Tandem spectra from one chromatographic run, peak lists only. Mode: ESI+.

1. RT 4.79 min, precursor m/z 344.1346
101.061 <45>
105.031 <205>
105.070 <49>
124.045 <42>
127.078 <44>
133.061 <44>
133.094 <40>
137.054 <57>
155.070 <116>
156.071 <70>
163.029 <51>
163.073 <343>
164.027 <40>
169.017 <40>
172.107 <40>
203.021 <44>
203.119 <40>
236.081 <42>
237.109 <44>
240.230 <61>
241.232 <44>
251.078 <256>
253.084 <40>
254.244 <112>
255.058 <61>
261.143 <45>
273.065 <182>
277.060 <51>
291.073 <97>
291.194 <42>
322.116 <44>
325.190 <42>
327.205 <40>
338.145 <47>
341.271 <40>
344.130 <999>

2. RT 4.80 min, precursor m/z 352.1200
111.042 <83>
113.058 <66>
116.959 <80>
134.959 <69>
137.058 <76>
155.068 <80>
160.988 <83>
165.085 <66>
177.124 <76>
179.004 <69>
186.007 <73>
201.045 <73>
205.011 <104>
206.039 <97>
210.094 <83>
222.049 <66>
249.149 <94>
266.081 <76>
267.075 <66>
277.709 <76>
291.043 <76>
307.208 <69>
313.013 <69>
330.102 <87>
330.233 <76>
331.234 <73>
332.302 <69>
333.204 <111>
333.247 <135>
334.211 <66>
342.149 <73>
344.160 <69>
346.106 <66>
349.197 <73>
350.204 <80>
352.115 <999>

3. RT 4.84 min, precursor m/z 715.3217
91.055 <83>
107.050 <75>
119.083 <83>
125.095 <79>
126.024 <79>
135.081 <87>
143.088 <87>
147.114 <75>
149.100 <79>
149.127 <83>
155.070 <79>
175.114 <79>
183.118 <83>
185.097 <79>
205.127 <99>
206.102 <83>
213.114 <79>
219.140 <87>
255.134 <91>
288.288 <194>
289.288 <111>
296.165 <91>
304.208 <107>
343.179 <87>
345.877 <107>
419.232 <79>
425.070 <79>
431.224 <79>
433.141 <83>
508.552 <91>
525.279 <95>
529.819 <79>
614.364 <103>
679.640 <119>
711.363 <91>
715.313 <999>

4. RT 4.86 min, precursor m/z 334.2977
105.033 <86>
106.032 <66>
111.117 <56>
129.048 <48>
133.100 <56>
143.112 <58>
149.057 <314>
150.060 <58>
151.095 <58>
167.169 <51>
193.198 <48>
199.118 <53>
207.025 <48>
212.237 <61>
213.059 <51>
223.087 <51>
225.221 <58>
242.240 <48>
263.235 <56>
281.238 <61>
281.275 <66>
297.238 <35>
298.275 <81>
300.275 <51>
313.194 <51>
314.055 <48>
316.281 <405>
317.288 <33>
332.146 <51>
332.200 <38>
334.294 <999>

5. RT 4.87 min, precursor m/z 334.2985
105.031 <102>
111.078 <187>
137.058 <108>
149.059 <613>
150.062 <210>
151.068 <131>
155.097 <108>
165.124 <125>
173.126 <108>
174.123 <136>
197.095 <113>
199.169 <131>
203.176 <176>
204.081 <142>
223.091 <318>
225.221 <125>
240.073 <108>
243.163 <142>
252.110 <153>
253.150 <108>
263.241 <108>
270.276 <148>
271.279 <159>
277.099 <108>
279.231 <96>
281.245 <108>
292.070 <125>
301.126 <119>
311.169 <113>
314.305 <119>
316.283 <704>
316.331 <148>
317.283 <272>
319.218 <148>
332.219 <153>
332.315 <999>

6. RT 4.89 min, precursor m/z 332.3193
82.090 <55>
105.033 <90>
106.036 <58>
144.089 <48>
148.955 <80>
149.059 <578>
150.063 <50>
159.104 <48>
165.906 <55>
209.116 <48>
223.093 <58>
233.146 <48>
233.237 <53>
235.169 <48>
241.121 <50>
243.205 <40>
245.067 <53>
247.022 <58>
252.132 <63>
267.081 <50>
269.099 <48>
270.278 <45>
271.286 <50>
277.208 <43>
279.223 <60>
280.232 <53>
315.211 <50>
317.171 <50>
332.315 <999>

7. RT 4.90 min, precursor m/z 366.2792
123.040 <648>
131.087 <540>
153.096 <648>
156.074 <999>
161.127 <594>
179.069 <648>
183.101 <621>
233.076 <540>
244.097 <567>
253.103 <513>
263.206 <594>
266.146 <594>
266.240 <567>
268.151 <540>
291.153 <594>
291.194 <999>
314.231 <540>
325.172 <540>
328.198 <567>
329.250 <540>
343.223 <513>
347.309 <540>
348.258 <513>
349.238 <513>

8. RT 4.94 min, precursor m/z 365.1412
105.031 <759>
136.073 <839>
151.110 <759>
199.155 <759>
243.106 <799>
255.106 <919>
257.183 <759>
285.183 <919>
299.080 <839>
301.174 <799>
305.207 <799>
314.125 <879>
341.057 <839>
341.230 <759>
347.261 <999>
348.253 <879>
349.183 <759>
363.183 <519>
363.233 <680>

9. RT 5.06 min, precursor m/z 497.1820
105.070 <62>
107.085 <57>
125.099 <52>
148.989 <47>
161.134 <62>
165.090 <47>
166.091 <52>
178.995 <47>
187.148 <47>
198.109 <47>
200.006 <47>
249.189 <52>
254.147 <60>
263.997 <57>
303.155 <52>
311.232 <47>
343.131 <60>
387.209 <72>
427.290 <47>
439.937 <47>
445.256 <47>
462.339 <52>
477.282 <47>
477.317 <47>
495.236 <57>
495.292 <47>
497.177 <999>

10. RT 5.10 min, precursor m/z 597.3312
95.046 <70>
125.097 <49>
131.081 <44>
133.102 <63>
139.111 <51>
149.094 <60>
153.093 <44>
167.102 <46>
186.088 <46>
203.113 <49>
205.121 <46>
209.153 <46>
212.003 <44>
215.042 <56>
231.119 <46>
233.079 <53>
255.121 <51>
261.107 <44>
269.125 <44>
277.182 <49>
279.198 <44>
377.262 <44>
387.227 <51>
389.246 <44>
409.210 <46>
413.216 <49>
415.281 <56>
521.364 <46>
539.385 <49>
547.342 <46>
553.130 <53>
558.328 <58>
559.354 <51>
583.322 <46>
595.346 <295>
597.323 <999>

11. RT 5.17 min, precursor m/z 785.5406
211.203 <29>
268.263 <999>
269.266 <222>
270.266 <19>
371.326 <927>
372.329 <220>
373.332 <30>
438.193 <10>

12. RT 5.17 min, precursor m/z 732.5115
93.070 <28>
106.086 <28>
111.082 <24>
119.083 <26>
123.121 <24>
133.070 <23>
185.073 <23>
199.071 <23>
219.126 <32>
243.101 <28>
254.271 <24>
265.106 <24>
265.135 <23>
268.257 <24>
270.278 <42>
282.276 <83>
293.026 <24>
300.291 <36>
313.319 <42>
316.321 <173>
317.322 <48>
318.298 <999>
319.302 <195>
320.299 <50>
353.083 <25>
391.206 <25>
421.254 <23>
437.194 <50>
438.196 <23>
479.256 <36>
574.010 <24>
621.396 <24>
656.124 <24>
696.448 <32>
713.350 <35>
732.512 <59>

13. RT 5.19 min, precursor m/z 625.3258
91.053 <19>
111.082 <17>
125.097 <30>
135.075 <31>
222.138 <16>
227.126 <29>
228.131 <62>
229.139 <27>
230.144 <19>
249.086 <15>
249.117 <20>
263.032 <15>
293.240 <18>
352.262 <17>
365.185 <16>
379.254 <16>
385.197 <18>
397.231 <20>
399.221 <19>
400.230 <37>
409.254 <15>
439.190 <15>
444.302 <18>
475.282 <20>
523.637 <15>
561.325 <17>
568.318 <24>
569.325 <17>
579.156 <16>
587.335 <15>
591.315 <15>
607.367 <17>
609.362 <18>
611.327 <15>
618.787 <16>
625.319 <999>

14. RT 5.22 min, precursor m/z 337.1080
119.085 <57>
121.098 <64>
131.075 <45>
139.116 <50>
151.094 <52>
158.053 <45>
184.133 <60>
206.120 <48>
251.193 <45>
318.095 <50>
321.195 <57>
334.735 <52>
335.105 <55>
335.179 <102>
335.219 <289>
337.104 <999>

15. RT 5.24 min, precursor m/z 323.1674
103.053 <163>
105.068 <389>
107.050 <376>
115.052 <155>
121.061 <180>
131.048 <167>
133.064 <518>
145.064 <293>
147.082 <184>
151.075 <564>
152.078 <163>
157.065 <196>
157.104 <167>
161.058 <393>
165.089 <171>
176.082 <999>
177.088 <322>
185.095 <355>
186.101 <180>
188.087 <188>
201.086 <176>
203.085 <155>
203.105 <171>
207.078 <163>
217.124 <196>
229.125 <205>
238.096 <159>
243.096 <217>
269.117 <217>
281.116 <222>
282.119 <155>
285.278 <301>
305.166 <167>
308.296 <339>
321.107 <878>
321.201 <410>

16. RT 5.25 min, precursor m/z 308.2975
99.045 <874>
109.065 <593>
123.066 <749>
131.087 <593>
137.081 <624>
215.185 <624>
221.111 <593>
228.113 <687>
244.131 <593>
273.178 <656>
278.281 <999>
291.196 <656>
306.191 <624>

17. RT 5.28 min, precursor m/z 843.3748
105.068 <666>
107.052 <696>
109.061 <605>
113.062 <636>
117.069 <666>
147.080 <666>
155.070 <605>
173.084 <726>
197.109 <726>
209.139 <636>
221.135 <696>
277.176 <605>
279.178 <636>
280.123 <605>
289.142 <605>
293.683 <605>
337.224 <757>
383.229 <605>
434.326 <605>
435.226 <757>
439.763 <787>
455.192 <605>
460.672 <605>
481.212 <878>
489.161 <636>
499.349 <636>
503.297 <605>
541.234 <999>
545.270 <636>
561.994 <605>
571.350 <605>
627.253 <666>
672.311 <666>
740.531 <787>
809.455 <666>
831.883 <636>

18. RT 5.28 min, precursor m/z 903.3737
95.046 <50>
105.070 <115>
107.048 <60>
107.083 <52>
113.056 <50>
115.058 <50>
128.059 <89>
135.039 <52>
143.069 <55>
151.074 <52>
155.088 <60>
157.097 <100>
184.114 <50>
191.107 <63>
197.098 <52>
203.145 <60>
209.138 <52>
219.114 <52>
223.096 <58>
227.051 <60>
249.127 <58>
266.046 <87>
285.032 <52>
344.311 <52>
383.198 <81>
403.247 <73>
534.309 <52>
606.857 <60>
652.859 <63>
675.009 <71>
727.223 <55>
785.352 <73>
884.552 <55>
887.366 <55>
889.509 <55>
903.363 <999>

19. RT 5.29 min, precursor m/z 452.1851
127.072 <72>
137.060 <65>
145.016 <88>
155.068 <213>
163.025 <105>
175.114 <79>
180.076 <88>
183.098 <69>
185.011 <69>
185.138 <105>
199.163 <69>
208.183 <79>
243.129 <65>
245.148 <75>
251.080 <203>
252.073 <124>
255.050 <118>
256.063 <69>
259.070 <147>
267.169 <72>
271.115 <65>
273.064 <124>
290.116 <69>
291.074 <141>
293.197 <65>
295.086 <65>
317.089 <88>
361.113 <203>
368.658 <92>
420.206 <69>
427.118 <88>
432.211 <82>
443.791 <69>
445.161 <82>
450.292 <72>
452.182 <999>

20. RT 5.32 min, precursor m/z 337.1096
107.068 <390>
130.064 <312>
165.016 <374>
179.101 <297>
194.100 <312>
253.186 <297>
272.013 <328>
273.090 <343>
273.228 <328>
278.090 <359>
335.217 <999>

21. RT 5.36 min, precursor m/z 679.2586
125.059 <78>
128.996 <68>
129.068 <88>
149.059 <71>
153.088 <68>
178.998 <71>
180.004 <78>
223.146 <65>
227.124 <84>
229.087 <81>
247.141 <65>
305.211 <71>
319.120 <78>
328.947 <78>
335.182 <78>
337.101 <360>
338.108 <81>
361.240 <68>
362.189 <75>
363.174 <104>
365.133 <999>
367.136 <84>
369.131 <71>
373.214 <94>
378.955 <75>
444.725 <68>
470.306 <68>
485.018 <71>
487.293 <88>
513.288 <75>
520.221 <81>
523.709 <78>
628.371 <71>
630.653 <75>
658.856 <71>
677.368 <114>

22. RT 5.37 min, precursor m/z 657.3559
127.073 <62>
143.102 <65>
161.090 <59>
165.095 <65>
173.078 <59>
175.109 <70>
183.117 <62>
194.103 <59>
198.003 <73>
198.160 <68>
215.121 <59>
227.132 <144>
249.148 <93>
303.064 <65>
334.096 <87>
336.158 <68>
337.102 <495>
338.107 <771>
339.109 <999>
340.111 <436>
341.113 <79>
343.186 <73>
344.319 <98>
347.190 <62>
358.250 <59>
404.244 <65>
415.234 <73>
421.764 <62>
469.207 <62>
498.194 <62>
501.260 <62>
501.318 <65>
600.345 <65>
621.323 <62>
639.343 <76>
654.531 <62>

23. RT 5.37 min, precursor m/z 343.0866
82.888 <25>
99.079 <23>
105.032 <508>
106.034 <109>
120.102 <27>
128.962 <24>
149.059 <999>
150.065 <39>
151.067 <31>
163.075 <237>
164.077 <54>
179.003 <26>
180.982 <29>
194.968 <50>
195.007 <47>
196.970 <40>
200.982 <25>
210.990 <26>
212.983 <36>
214.982 <30>
216.982 <29>
220.984 <37>
234.999 <24>
238.004 <33>
238.994 <136>
265.010 <52>
267.015 <149>
283.026 <137>
285.025 <160>
286.033 <24>
287.020 <59>
326.202 <35>
327.259 <28>
341.087 <74>
343.082 <619>

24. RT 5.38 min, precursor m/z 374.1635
105.033 <260>
106.035 <34>
115.086 <15>
118.049 <11>
147.128 <20>
148.874 <17>
148.991 <13>
149.059 <999>
149.107 <13>
150.062 <106>
152.064 <16>
255.229 <16>
256.227 <13>
269.262 <23>
315.122 <34>
316.124 <13>
320.236 <13>
334.091 <14>
337.098 <13>
337.235 <18>

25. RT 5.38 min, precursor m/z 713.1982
94.060 <102>
105.031 <193>
110.070 <77>
139.104 <73>
145.097 <91>
149.059 <168>
160.989 <113>
178.999 <102>
180.001 <77>
199.042 <80>
203.072 <73>
209.116 <73>
211.145 <73>
212.148 <91>
214.023 <73>
263.015 <80>
267.061 <142>
277.006 <77>
287.194 <73>
295.125 <95>
299.077 <73>
335.186 <87>
338.108 <84>
347.168 <73>
353.068 <95>
389.116 <87>
396.228 <80>
399.071 <999>
400.079 <142>
417.084 <361>
418.090 <87>
420.275 <95>
426.177 <87>
479.164 <84>
505.225 <87>
562.332 <87>

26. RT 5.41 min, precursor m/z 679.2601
105.031 <84>
107.048 <91>
135.121 <99>
149.057 <132>
157.094 <77>
178.995 <77>
190.121 <106>
215.142 <77>
260.160 <91>
263.093 <88>
277.109 <80>
291.160 <77>
298.166 <95>
305.214 <91>
321.130 <73>
337.101 <439>
337.198 <73>
338.101 <102>
341.237 <77>
345.049 <84>
363.212 <88>
365.133 <999>
365.195 <117>
366.136 <209>
366.185 <73>
367.091 <73>
382.120 <77>
410.284 <80>
435.329 <84>
493.250 <73>
522.146 <80>
564.371 <80>
626.367 <73>
639.416 <91>
646.914 <84>
676.352 <84>

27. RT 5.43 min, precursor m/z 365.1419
110.101 <526>
133.104 <526>
150.131 <526>
159.007 <684>
181.121 <578>
182.131 <578>
243.100 <999>
244.093 <421>
267.163 <604>
275.157 <500>
276.101 <604>
299.280 <500>
323.162 <631>
324.162 <526>
331.129 <604>
341.235 <684>
347.176 <500>
348.242 <500>
363.159 <394>
363.248 <447>

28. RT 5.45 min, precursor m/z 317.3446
99.116 <28>
102.089 <15>
105.033 <196>
105.068 <15>
106.038 <29>
106.089 <14>
119.087 <16>
121.100 <14>
123.080 <14>
123.113 <17>
129.053 <13>
137.090 <13>
139.111 <15>
140.960 <13>
148.957 <14>
149.059 <999>
150.062 <202>
151.066 <16>
155.140 <18>
159.966 <19>
163.030 <15>
167.179 <17>
179.144 <18>
183.098 <14>
199.059 <16>
201.123 <18>
212.082 <23>
223.104 <13>
245.079 <13>
245.223 <13>
249.007 <13>
296.702 <14>
299.264 <13>
300.261 <18>
300.288 <14>
301.178 <14>

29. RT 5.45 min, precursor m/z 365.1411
125.057 <392>
142.080 <509>
157.099 <411>
164.075 <411>
175.024 <431>
199.026 <392>
243.098 <392>
249.051 <411>
250.179 <372>
252.123 <392>
263.199 <451>
275.196 <372>
320.265 <431>
323.159 <999>
324.167 <294>
335.044 <392>
345.200 <372>
349.201 <411>
363.165 <451>
363.232 <646>

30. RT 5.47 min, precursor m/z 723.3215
95.083 <128>
109.061 <61>
117.067 <64>
121.052 <64>
121.067 <58>
130.028 <58>
131.084 <64>
135.080 <67>
143.085 <58>
149.151 <72>
167.112 <80>
194.866 <69>
197.128 <58>
250.167 <61>
279.192 <61>
285.187 <103>
311.137 <64>
337.104 <999>
338.106 <108>
345.210 <150>
389.215 <58>
406.227 <97>
409.201 <78>
467.310 <58>
472.253 <67>
499.273 <58>
545.762 <69>
618.051 <58>
634.379 <64>
645.309 <228>
646.319 <142>
653.321 <58>
678.459 <64>
692.492 <58>
704.470 <58>
721.394 <69>

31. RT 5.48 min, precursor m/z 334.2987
91.053 <34>
105.033 <206>
106.034 <39>
111.115 <40>
118.085 <44>
149.059 <999>
150.062 <218>
151.066 <37>
156.139 <34>
201.160 <35>
224.061 <39>
258.093 <39>
263.231 <32>
281.241 <37>
297.230 <40>
299.261 <51>
300.258 <30>
315.124 <30>
332.312 <125>

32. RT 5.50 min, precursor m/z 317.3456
105.032 <186>
106.035 <30>
113.092 <26>
131.948 <25>
141.159 <22>
142.160 <33>
149.018 <33>
149.059 <999>
149.129 <25>
150.062 <195>
151.068 <21>
158.013 <26>
163.114 <29>
175.110 <22>
184.057 <30>
209.011 <29>
213.169 <25>
218.194 <28>
223.059 <24>
224.064 <18>
225.045 <47>
226.038 <26>
259.164 <26>
279.234 <39>
280.232 <51>
299.070 <41>

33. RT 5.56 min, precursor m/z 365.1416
103.936 <634>
109.027 <585>
122.071 <560>
127.106 <560>
171.104 <463>
207.129 <488>
211.171 <463>
243.095 <488>
255.093 <560>
267.159 <366>
305.109 <414>
309.236 <560>
323.116 <414>
341.131 <999>
345.274 <536>
348.158 <414>
351.229 <560>
359.141 <463>
363.216 <560>

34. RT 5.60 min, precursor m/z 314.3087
105.032 <297>
120.087 <73>
121.100 <58>
135.077 <70>
141.126 <64>
149.059 <999>
150.062 <148>
151.063 <64>
182.107 <58>
185.122 <73>
195.138 <61>
219.202 <67>
225.063 <58>
231.180 <64>
253.137 <64>
258.253 <64>
266.283 <39>
268.268 <73>
278.287 <94>
279.230 <58>
294.213 <54>
295.196 <58>
296.293 <908>
297.296 <130>
297.367 <58>
299.245 <61>
312.180 <67>
312.250 <70>

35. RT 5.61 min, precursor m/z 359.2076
103.048 <20>
105.032 <70>
105.068 <37>
107.048 <91>
108.052 <22>
117.091 <22>
135.080 <101>
143.082 <19>
147.041 <24>
149.132 <20>
151.005 <20>
153.070 <24>
161.095 <131>
162.096 <47>
163.074 <270>
164.074 <20>
177.082 <22>
181.065 <30>
184.063 <19>
190.064 <19>
191.105 <999>
192.110 <196>
193.071 <23>
193.111 <38>
195.096 <23>
199.070 <39>
205.122 <20>
219.079 <26>
249.123 <20>
281.151 <49>
286.151 <23>
293.141 <20>
297.274 <20>
305.148 <24>
311.164 <39>
357.220 <21>

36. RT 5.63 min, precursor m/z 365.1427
95.086 <28>
102.087 <23>
129.068 <30>
149.018 <28>
157.020 <23>
158.088 <32>
179.133 <23>
192.999 <25>
209.111 <27>
234.112 <32>
243.099 <27>
245.073 <27>
246.008 <27>
279.198 <26>
283.162 <23>
336.676 <25>
341.133 <25>
345.237 <46>
347.253 <22>
363.155 <999>
363.206 <23>
363.257 <30>

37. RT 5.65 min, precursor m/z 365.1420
197.134 <373>
267.159 <373>
270.150 <339>
275.196 <322>
281.178 <322>
295.153 <389>
303.231 <440>
353.237 <322>
355.722 <423>
363.160 <999>
363.265 <254>

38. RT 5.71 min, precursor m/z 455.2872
119.046 <80>
119.085 <135>
129.066 <80>
147.119 <76>
179.037 <88>
249.196 <100>
252.131 <72>
261.155 <76>
261.178 <76>
265.216 <96>
266.111 <374>
267.114 <119>
267.160 <96>
285.273 <84>
296.189 <111>
306.122 <88>
307.191 <100>
310.212 <76>
313.273 <52>
315.282 <88>
317.212 <84>
353.199 <84>
357.250 <92>
417.082 <80>
417.261 <84>
417.289 <84>
419.245 <92>
420.341 <56>
421.283 <103>
423.264 <100>
435.342 <96>
439.354 <76>
453.245 <135>
453.310 <131>
455.284 <999>

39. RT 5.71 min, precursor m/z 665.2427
109.065 <95>
123.113 <87>
136.077 <107>
155.110 <91>
163.030 <75>
163.076 <99>
163.109 <75>
173.094 <79>
185.092 <91>
185.130 <91>
187.080 <111>
215.040 <75>
227.126 <91>
235.035 <75>
252.193 <75>
267.156 <75>
289.192 <79>
333.176 <99>
336.250 <99>
337.103 <999>
338.101 <103>
339.235 <79>
347.191 <79>
351.118 <782>
352.126 <190>
354.082 <79>
419.281 <87>
423.231 <75>
443.159 <75>
449.301 <91>
486.530 <118>
527.634 <79>
609.387 <87>
629.386 <83>
663.358 <83>
663.417 <107>

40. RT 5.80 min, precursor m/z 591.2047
107.085 <74>
110.099 <64>
111.073 <67>
121.103 <64>
127.073 <67>
131.084 <64>
141.109 <67>
153.086 <84>
163.074 <77>
203.116 <74>
209.116 <64>
227.129 <121>
232.136 <64>
250.057 <70>
267.088 <64>
267.123 <70>
271.155 <64>
276.124 <64>
292.961 <70>
295.201 <67>
307.091 <999>
308.098 <275>
316.112 <64>
318.201 <70>
329.128 <80>
337.188 <80>
349.187 <70>
355.224 <67>
377.193 <64>
399.233 <70>
415.285 <64>
423.727 <74>
463.557 <67>
523.332 <74>
567.114 <64>
587.810 <67>

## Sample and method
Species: Homo sapiens
Instrument: maXis
Study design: Skin swabs from two human subjects were collected over a grid of body sites and time points to map molecules across the skin surface. Beauty products, chemical standards, cosmetic ingredients, human cells and microbe extracts were run as references for molecular networking.
Material: skin swab
Study: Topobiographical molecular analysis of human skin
